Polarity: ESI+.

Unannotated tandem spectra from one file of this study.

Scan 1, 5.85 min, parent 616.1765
616.1765 | 100

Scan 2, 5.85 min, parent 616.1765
69.0745 | 27; 86.1093 | 16; 93.0687 | 15; 201.0870 | 13; 334.1602 | 13;
449.8394 | 13; 498.1507 | 74; 499.1518 | 64; 557.1610 | 100; 616.1741 | 65

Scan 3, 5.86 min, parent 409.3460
96.9615 | 86; 98.9619 | 29; 112.9567 | 44; 113.9643 | 31; 115.9647 | 44;
130.9673 | 100; 139.9883 | 34; 158.9621 | 80; 279.0931 | 33; 335.2572 | 31

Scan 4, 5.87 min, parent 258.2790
96.9616 | 88; 98.9619 | 30; 112.9566 | 46; 113.9643 | 51; 115.9646 | 48;
118.0869 | 33; 130.9671 | 100; 139.9884 | 39; 158.9621 | 77; 224.1286 | 32

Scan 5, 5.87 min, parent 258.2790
74.9380 | 14; 76.9345 | 18; 97.0975 | 12; 115.9667 | 22; 117.9591 | 15;
139.8625 | 42; 171.8554 | 100; 172.8552 | 22; 189.8660 | 74; 258.2752 | 78

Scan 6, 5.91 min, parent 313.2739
313.2740 | 100

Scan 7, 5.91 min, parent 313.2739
90.0696 | 62; 95.0838 | 45; 100.9588 | 41; 103.0743 | 39; 124.0063 | 44;
131.9808 | 37; 154.9034 | 39; 171.0209 | 35; 242.0466 | 37; 313.2780 | 100

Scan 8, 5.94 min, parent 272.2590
272.2590 | 100

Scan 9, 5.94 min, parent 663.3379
96.9620 | 51; 113.9645 | 55; 115.9651 | 42; 118.0874 | 31; 130.9676 | 54;
139.9886 | 30; 158.9622 | 53; 224.1283 | 30; 272.2592 | 100; 279.0937 | 36

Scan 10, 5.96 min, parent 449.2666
96.9618 | 84; 112.9568 | 41; 113.9643 | 48; 115.9649 | 54; 118.0872 | 44;
130.9675 | 100; 158.9622 | 80; 272.2591 | 70; 279.0943 | 66; 313.2735 | 90

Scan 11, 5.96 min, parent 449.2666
83.0888 | 98; 119.0867 | 82; 135.1164 | 65; 157.9801 | 72; 193.0261 | 86;
205.1167 | 100; 211.1109 | 74; 264.9294 | 94; 282.0989 | 71; 304.0854 | 64

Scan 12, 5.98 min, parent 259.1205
96.9617 | 95; 98.9620 | 45; 112.9575 | 51; 113.9646 | 100; 115.9649 | 81;
118.0869 | 60; 130.9669 | 97; 139.9888 | 60; 158.9620 | 90; 224.1285 | 61

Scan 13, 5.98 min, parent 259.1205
69.0704 | 10; 116.0484 | 10; 139.9817 | 9; 144.0441 | 12; 160.0430 | 15;
171.8533 | 23; 172.8584 | 11; 175.0670 | 15; 176.0789 | 11; 204.0652 | 100

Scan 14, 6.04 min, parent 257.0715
96.9613 | 79; 112.9566 | 42; 113.9641 | 44; 115.9647 | 41; 118.0866 | 28;
128.9512 | 32; 130.9669 | 100; 139.9884 | 33; 158.9618 | 75; 224.1284 | 28

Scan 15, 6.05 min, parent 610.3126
96.9619 | 85; 112.9570 | 46; 113.9646 | 48; 115.9647 | 54; 130.9671 | 100;
139.9885 | 40; 158.9624 | 83; 224.1283 | 36; 279.0940 | 52; 610.3135 | 71

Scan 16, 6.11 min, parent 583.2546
96.9618 | 97; 113.9642 | 48; 115.9648 | 59; 118.0869 | 43; 130.9673 | 96;
139.9887 | 48; 158.9622 | 100; 224.1283 | 39; 279.0937 | 43; 583.2556 | 39

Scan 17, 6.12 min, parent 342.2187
96.9617 | 89; 98.9618 | 38; 112.9570 | 43; 113.9644 | 69; 115.9648 | 58;
130.9673 | 100; 139.9888 | 46; 158.9622 | 78; 224.1280 | 36; 279.0939 | 51

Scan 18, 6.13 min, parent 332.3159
96.9618 | 92; 98.9622 | 41; 112.9570 | 43; 113.9642 | 58; 115.9649 | 59;
130.9675 | 100; 139.9887 | 51; 158.9627 | 84; 224.1279 | 36; 279.0942 | 52

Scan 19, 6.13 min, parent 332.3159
93.0395 | 80; 98.9899 | 54; 107.0861 | 60; 122.0809 | 83; 160.8645 | 51;
201.1674 | 61; 207.8635 | 53; 217.8437 | 55; 232.8308 | 100; 332.3186 | 62

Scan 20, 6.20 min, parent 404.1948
81.0717 | 100; 117.0626 | 83; 157.0980 | 75; 157.9921 | 74; 213.0969 | 71;
225.9729 | 88; 278.2212 | 72; 290.0240 | 98; 373.1298 | 85; 387.2215 | 67

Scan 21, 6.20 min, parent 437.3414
437.3414 | 100

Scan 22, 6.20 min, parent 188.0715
96.9618 | 2; 113.9646 | 3; 115.9647 | 2; 118.0873 | 2; 130.9672 | 2;
154.0662 | 3; 155.0739 | 5; 186.0924 | 53; 186.1574 | 2; 188.0715 | 100

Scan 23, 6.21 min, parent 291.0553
96.9614 | 84; 112.9567 | 42; 113.9640 | 47; 115.9646 | 51; 128.9519 | 38;
130.9670 | 100; 139.9884 | 48; 158.9618 | 75; 277.1808 | 38; 279.0938 | 45

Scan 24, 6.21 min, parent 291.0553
89.0668 | 66; 91.0558 | 85; 101.0584 | 67; 130.9393 | 43; 164.9828 | 41;
169.9073 | 43; 190.8993 | 57; 201.0477 | 100; 250.1849 | 54; 273.1801 | 43

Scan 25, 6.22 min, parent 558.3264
96.9619 | 69; 113.9646 | 100; 115.9647 | 60; 118.0872 | 41; 130.9674 | 74;
139.9889 | 49; 158.9626 | 69; 224.1285 | 40; 279.0945 | 49; 302.3058 | 81

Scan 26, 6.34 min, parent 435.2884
96.9617 | 91; 98.9617 | 36; 112.9568 | 44; 113.9645 | 30; 115.9646 | 58;
118.0868 | 31; 130.9671 | 100; 139.9886 | 53; 158.9622 | 79; 279.0934 | 37

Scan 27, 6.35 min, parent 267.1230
73.0464 | 59; 73.9569 | 89; 79.0593 | 91; 93.0619 | 75; 107.0500 | 90;
141.9609 | 74; 149.0659 | 57; 156.8905 | 100; 157.1441 | 57; 223.8869 | 60

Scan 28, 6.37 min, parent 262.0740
96.9617 | 92; 98.9620 | 39; 112.9572 | 47; 113.9644 | 34; 115.9650 | 65;
130.9671 | 100; 139.9883 | 51; 158.9623 | 88; 224.1286 | 33; 262.0741 | 44

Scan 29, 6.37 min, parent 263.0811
262.0740 | 93; 263.0811 | 100

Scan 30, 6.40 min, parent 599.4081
96.9616 | 92; 98.9620 | 49; 113.9644 | 61; 115.9650 | 74; 118.0871 | 50;
130.9674 | 100; 139.9885 | 58; 158.9620 | 82; 279.0933 | 92; 599.4083 | 82
